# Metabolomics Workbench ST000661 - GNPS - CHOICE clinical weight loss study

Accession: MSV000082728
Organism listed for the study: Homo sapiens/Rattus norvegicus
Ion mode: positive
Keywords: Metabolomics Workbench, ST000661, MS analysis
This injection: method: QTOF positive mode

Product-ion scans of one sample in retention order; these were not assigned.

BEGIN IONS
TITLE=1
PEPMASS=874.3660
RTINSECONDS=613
263.2372 4
573.4880 16
574.4908 29
575.5034 52
576.5069 100
577.5182 11
578.5222 19
599.5036 34
600.5061 74
601.5179 10
602.5219 18
838.7394 5
856.7488 38
END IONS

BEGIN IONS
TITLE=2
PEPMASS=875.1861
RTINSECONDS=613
263.2365 4
573.4863 8
574.4897 24
575.4991 52
576.5064 87
577.5107 100
578.5211 19
579.5234 18
599.5024 17
600.5062 64
601.5106 80
602.5215 14
603.5245 17
839.7407 6
857.7499 55
871.9996 4
END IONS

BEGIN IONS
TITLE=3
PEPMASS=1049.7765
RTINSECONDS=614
116.9673 7
195.0360 100
903.7458 4
953.7594 12
1049.7695 80
END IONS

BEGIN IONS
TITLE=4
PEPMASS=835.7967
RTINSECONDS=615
535.4701 26
536.4745 50
537.4869 51
538.4911 78
547.4745 3
548.4731 6
549.4886 11
550.4902 26
561.4883 49
562.4913 98
563.5021 26
564.5047 45
575.5038 57
576.5064 100
577.5181 7
578.5204 19
589.5150 5
590.5188 9
818.7272 6
END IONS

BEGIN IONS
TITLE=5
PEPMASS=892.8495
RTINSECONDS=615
262.2540 6
264.2707 10
295.0672 1
392.3918 1
549.4836 1
576.5173 1
577.5181 18
578.5165 1
579.5296 1
590.5201 1
593.5151 2
603.5307 5
604.5355 2
605.5474 4
607.5521 1
608.5850 1
610.5940 1
612.4997 1
612.6100 18
619.5281 1
619.5491 1
636.6288 1
857.6950 2
874.8591 2
889.8915 1
892.8474 100
END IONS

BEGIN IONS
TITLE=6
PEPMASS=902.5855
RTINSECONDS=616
245.2286 3
261.2217 3
263.2392 6
265.2520 9
289.2531 4
337.2748 8
339.2876 8
549.4822 4
575.5037 35
577.5151 10
597.4886 10
599.5010 84
600.5013 5
600.5279 3
601.5176 100
602.5178 16
603.5331 71
604.5334 17
605.5483 10
606.5449 5
625.5190 34
627.5322 15
863.7498 7
881.7505 17
884.7627 9
884.7992 3
885.7608 7
898.7659 9
END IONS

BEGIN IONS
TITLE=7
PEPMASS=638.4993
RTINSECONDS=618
163.1132 3
164.1044 1
164.1174 1
174.0905 1
284.1254 1
297.1272 1
297.1855 1
312.1468 2
313.1472 1
428.3934 4
439.3784 1
440.4191 1
532.4746 1
560.3949 1
563.4324 13
564.4297 7
578.4221 1
578.4373 3
578.4686 1
579.4550 13
605.4615 1
620.4908 1
621.2870 1
621.3152 2
623.5006 2
636.4766 1
638.4999 100
END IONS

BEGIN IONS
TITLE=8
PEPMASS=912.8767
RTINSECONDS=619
284.2917 2
564.5170 3
565.5106 3
587.5044 4
589.5184 8
590.5242 2
591.5313 3
599.5043 19
601.5221 9
603.5315 5
606.6280 2
612.5984 3
613.5187 14
615.5349 45
617.5474 4
625.5192 5
627.5354 7
630.6208 24
632.6350 31
648.6339 6
650.6472 7
854.7343 8
877.7690 3
881.7578 2
894.8657 22
895.7762 19
909.9647 3
912.8704 100
END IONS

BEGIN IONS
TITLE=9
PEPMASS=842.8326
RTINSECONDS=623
184.0752 1
236.2361 5
236.2534 2
264.2690 20
340.3547 1
364.3649 3
392.3798 2
529.4803 1
586.5917 12
586.6273 3
600.6078 1
614.6266 2
840.0351 1
842.8293 100
END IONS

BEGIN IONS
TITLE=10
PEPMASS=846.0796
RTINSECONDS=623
264.2642 42
265.2681 100
785.6553 18
END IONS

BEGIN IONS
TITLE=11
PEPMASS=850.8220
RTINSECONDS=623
549.4847 9
550.4888 25
551.4952 37
552.5056 37
553.5088 36
575.5022 23
576.5054 79
577.5103 100
578.5193 20
579.5267 23
605.5477 4
833.7565 5
END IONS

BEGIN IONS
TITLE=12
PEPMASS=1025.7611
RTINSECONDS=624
135.1162 5
195.0352 3
245.2247 3
247.2402 6
263.2371 10
265.2513 16
337.2728 5
339.2879 12
527.4780 4
545.4956 5
575.4998 11
577.5140 4
599.5029 11
601.5162 100
602.5626 9
603.5300 86
604.3572 3
627.5315 13
629.5430 6
865.7661 5
883.7736 19
900.7893 5
1025.7622 4
END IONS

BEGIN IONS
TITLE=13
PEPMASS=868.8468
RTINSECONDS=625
236.2401 1
262.2530 6
264.2687 13
364.3535 1
392.3917 2
546.5403 1
551.5015 1
564.5099 1
575.4769 1
584.6037 1
586.5873 8
599.5134 1
600.5085 1
601.5145 2
606.6356 1
612.6047 7
614.6242 4
625.5061 1
857.7574 1
865.9714 1
866.1064 1
868.8448 100
END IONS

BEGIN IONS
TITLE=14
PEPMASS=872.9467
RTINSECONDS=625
264.2637 4
313.2708 4
319.2577 3
571.6746 3
573.4874 37
573.5407 4
575.5009 100
577.5237 27
599.5019 51
601.5212 36
602.5195 6
605.5516 3
616.5932 4
855.7554 30
868.7584 4
868.8645 4
END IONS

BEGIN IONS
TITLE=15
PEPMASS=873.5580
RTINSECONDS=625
263.2373 5
319.2588 9
573.4805 3
575.5049 74
575.5405 12
576.5058 6
577.5164 100
600.5103 5
601.5221 86
602.5290 8
603.5437 19
857.7435 13
871.9976 6
END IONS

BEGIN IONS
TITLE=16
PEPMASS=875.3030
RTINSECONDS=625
263.2365 3
575.5026 97
577.5181 86
601.5187 100
603.5339 11
857.7599 11
END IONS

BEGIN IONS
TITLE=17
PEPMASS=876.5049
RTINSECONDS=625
575.5038 55
576.5062 94
577.5166 75
578.5206 91
579.5215 25
601.5187 56
602.5217 100
603.5276 35
604.5359 12
605.5357 4
858.7654 17
859.7700 8
874.7847 3
END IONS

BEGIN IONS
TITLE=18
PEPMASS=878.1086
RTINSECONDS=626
575.4998 13
576.5059 47
577.5105 91
578.5165 100
579.5250 73
580.5273 55
601.5186 7
602.5222 40
603.5255 82
604.5287 80
605.5410 9
606.5428 8
842.7602 4
860.7680 24
875.0072 5
END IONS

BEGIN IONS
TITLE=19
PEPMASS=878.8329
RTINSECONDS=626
264.2436 4
266.2574 3
575.5020 4
576.5034 26
577.5119 60
578.5174 100
579.5234 81
580.5303 64
581.5323 35
602.5227 21
603.5250 55
604.5267 75
605.5340 48
606.5436 11
607.5544 7
860.7552 5
861.7761 19
END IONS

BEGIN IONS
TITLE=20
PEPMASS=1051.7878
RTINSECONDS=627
116.9672 6
195.0356 100
893.7638 4
1051.7859 59
END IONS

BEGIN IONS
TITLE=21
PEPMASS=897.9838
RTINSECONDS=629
264.2701 8
265.2651 18
563.5032 100
565.5171 10
575.5029 28
576.5049 9
577.5181 47
589.5163 53
589.5562 7
591.5346 13
599.5040 14
600.5165 7
601.5182 7
603.5342 54
615.5374 7
615.6123 7
616.6315 14
617.6423 7
627.5181 6
641.6057 12
880.7511 7
894.9349 5
END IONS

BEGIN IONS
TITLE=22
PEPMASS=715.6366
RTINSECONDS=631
147.1170 3
161.1320 4
165.1653 3
215.1838 6
260.2451 4
287.2725 4
327.2256 4
369.3519 70
370.3535 100
371.7278 3
695.5554 11
695.5787 4
END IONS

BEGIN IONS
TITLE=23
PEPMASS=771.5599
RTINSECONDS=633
149.1323 4
184.0779 4
343.1942 66
369.3463 9
369.3568 5
577.5260 25
771.5547 100
END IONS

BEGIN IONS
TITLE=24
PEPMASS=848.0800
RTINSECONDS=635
548.4832 25
550.5043 34
565.5126 43
565.5312 26
574.5000 100
576.5057 34
577.5163 26
602.5121 18
602.5347 9
END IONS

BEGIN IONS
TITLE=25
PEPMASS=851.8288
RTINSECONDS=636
551.5040 29
552.5076 56
577.5199 47
578.5235 100
END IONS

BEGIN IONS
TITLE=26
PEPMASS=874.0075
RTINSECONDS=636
264.2715 32
265.2710 35
266.2749 10
337.2806 5
573.4809 7
573.5124 7
574.5020 19
575.5021 53
576.5052 100
577.5290 6
578.5190 22
589.6056 6
591.5106 6
591.5385 7
599.5015 6
599.5206 13
600.5081 36
600.5208 11
602.5240 29
615.6198 14
616.6287 42
617.5139 6
617.6341 26
838.7458 7
855.7296 5
856.7347 27
856.7695 9
856.8565 5
END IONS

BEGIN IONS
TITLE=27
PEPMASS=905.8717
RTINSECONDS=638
576.5057 5
578.5208 3
601.5192 4
602.5206 20
603.5278 45
604.5350 75
605.5411 100
606.5457 89
607.5565 31
608.5601 25
631.5591 6
632.5623 6
888.7991 13
END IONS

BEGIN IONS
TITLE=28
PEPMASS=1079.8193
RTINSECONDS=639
116.9690 4
195.0369 75
605.5466 5
631.5608 3
1002.8022 5
1076.3640 3
1079.8237 100
END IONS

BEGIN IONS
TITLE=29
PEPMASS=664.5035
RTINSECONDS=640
195.0413 10
243.2416 6
369.3552 75
377.2900 21
496.2715 16
552.3378 75
608.3935 23
629.5399 100
END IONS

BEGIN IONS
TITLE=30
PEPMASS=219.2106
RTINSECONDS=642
67.0617 9
79.0574 16
81.0729 13
91.0551 7
93.0719 12
95.0898 14
98.9749 62
98.9852 21
107.0877 32
107.0990 7
115.0635 7
119.0889 4
121.1001 12
123.1139 4
135.1154 38
159.0302 9
159.0356 20
159.0510 9
201.0443 20
219.2096 100
END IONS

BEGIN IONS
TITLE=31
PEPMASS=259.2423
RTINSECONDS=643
81.0720 11
91.0562 5
95.0843 5
95.0967 2
98.9774 12
105.0712 10
107.0839 2
109.1027 9
119.0830 15
133.1011 12
147.1140 7
147.1257 4
149.1267 9
158.0137 29
161.1298 6
163.1510 8
175.1586 11
179.1841 12
203.1871 14
217.0193 10
217.1503 2
218.0232 26
218.0628 4
259.2397 100
END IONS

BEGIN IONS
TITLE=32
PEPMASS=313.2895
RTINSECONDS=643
67.0559 2
91.0571 34
147.1163 11
149.0248 62
205.0839 19
313.2871 100
END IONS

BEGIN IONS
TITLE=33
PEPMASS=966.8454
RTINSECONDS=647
287.2346 3
599.4952 5
601.5077 2
605.5350 2
617.5421 2
619.5643 3
622.3042 1
625.5115 4
625.5475 1
643.5595 5
645.5794 15
653.5517 2
665.5530 2
667.5510 3
669.5764 7
669.6006 6
671.6042 1
846.5519 5
884.7771 37
906.6366 3
906.6691 3
949.8051 6
949.8329 4
959.7920 5
966.8411 100
END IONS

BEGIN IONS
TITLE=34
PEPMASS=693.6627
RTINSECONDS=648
147.1182 3
161.1332 5
257.2295 3
369.3519 69
370.3557 100
END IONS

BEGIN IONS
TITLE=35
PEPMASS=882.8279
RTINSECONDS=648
551.5060 3
552.5025 4
553.5177 4
578.5221 4
579.5230 10
580.5302 17
581.5400 24
582.5480 12
583.5491 6
597.5296 1
600.5070 1
606.5475 3
606.5692 2
607.5547 10
607.5836 3
608.5595 17
609.5682 16
864.5745 1
879.9493 1
882.8315 100
END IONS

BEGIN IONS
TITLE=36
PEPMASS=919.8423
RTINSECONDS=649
265.2544 5
267.2678 3
341.3030 3
577.5181 14
592.5420 2
601.6588 3
603.5338 54
604.0717 2
604.5402 5
605.5494 67
606.3455 2
607.5536 4
607.5720 3
609.5406 2
619.5701 5
620.5712 12
631.5685 17
635.6605 3
829.6606 3
901.9194 2
904.8488 3
916.8904 3
919.8376 100
END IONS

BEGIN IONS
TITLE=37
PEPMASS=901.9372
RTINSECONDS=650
253.2537 8
327.2881 3
577.6931 5
579.5311 100
601.5182 12
602.5209 18
603.5299 5
604.5398 9
884.7798 6
END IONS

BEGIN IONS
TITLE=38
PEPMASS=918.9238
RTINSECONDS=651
577.5172 9
591.5312 36
603.5303 38
604.5422 6
605.5472 13
617.5504 9
618.5493 7
619.5641 100
621.5769 3
631.5620 33
634.6473 7
645.5784 12
828.6572 4
900.7633 3
900.9098 4
901.8207 3
END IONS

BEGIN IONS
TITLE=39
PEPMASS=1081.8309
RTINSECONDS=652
195.0365 41
601.5109 5
646.5981 6
871.7697 10
945.7898 8
986.7717 3
1021.7025 5
1021.7543 7
1081.8364 100
END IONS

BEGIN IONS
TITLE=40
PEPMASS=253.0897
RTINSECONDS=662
59.0641 43
88.9376 4
114.9528 5
116.9684 83
134.9785 6
152.9906 4
195.0364 100
253.0882 10
END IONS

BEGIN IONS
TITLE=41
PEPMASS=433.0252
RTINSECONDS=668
116.9707 7
195.0366 8
217.0160 13
237.0919 4
239.0005 100
240.2780 4
433.0261 46
END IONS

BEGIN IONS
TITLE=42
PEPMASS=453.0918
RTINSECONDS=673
217.0180 43
259.0637 100
453.0952 35
END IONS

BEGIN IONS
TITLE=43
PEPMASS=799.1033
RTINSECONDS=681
217.0178 53
393.0373 3
411.0471 100
587.0590 9
605.0745 32
799.1038 15
END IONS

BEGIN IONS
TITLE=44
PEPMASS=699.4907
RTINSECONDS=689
120.9664 1
253.2602 1
429.2287 1
579.5325 22
601.5144 28
697.3044 2
699.4912 100
END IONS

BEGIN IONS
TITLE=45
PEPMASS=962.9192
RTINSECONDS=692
549.4957 1
577.5192 19
605.5463 2
661.6106 4
663.6287 21
689.6453 24
691.6599 1
927.7891 2
945.8160 1
962.9113 100
END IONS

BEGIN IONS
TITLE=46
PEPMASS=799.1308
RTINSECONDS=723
217.0179 57
411.0468 100
587.0571 7
605.0759 33
END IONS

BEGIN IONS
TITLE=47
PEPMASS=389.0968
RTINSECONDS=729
116.9687 34
134.9786 6
195.0364 100
371.0547 18
END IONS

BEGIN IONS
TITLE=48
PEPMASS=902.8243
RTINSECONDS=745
601.5206 7
602.5194 2
603.5339 59
605.5507 7
885.7839 2
902.8140 100
END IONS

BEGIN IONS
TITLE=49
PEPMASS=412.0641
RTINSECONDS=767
217.0182 99
218.0217 100
329.9613 3
END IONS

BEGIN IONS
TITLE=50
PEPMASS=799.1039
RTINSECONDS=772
217.0175 54
411.0462 100
587.0525 22
605.0729 32
781.0817 10
799.1045 15
END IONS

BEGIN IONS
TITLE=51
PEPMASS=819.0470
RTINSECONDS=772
217.0171 5
350.9884 3
393.0375 37
431.0066 13
448.9826 3
449.0103 4
449.0634 2
582.9655 2
603.0028 4
607.0221 16
607.0468 4
624.9694 4
624.9907 8
625.0342 27
626.9832 3
717.9717 2
731.0461 2
733.8369 3
740.7715 2
757.0327 3
758.9162 3
774.9992 2
788.8639 4
800.8244 2
800.8963 5
801.0356 9
801.0689 10
819.0425 100
END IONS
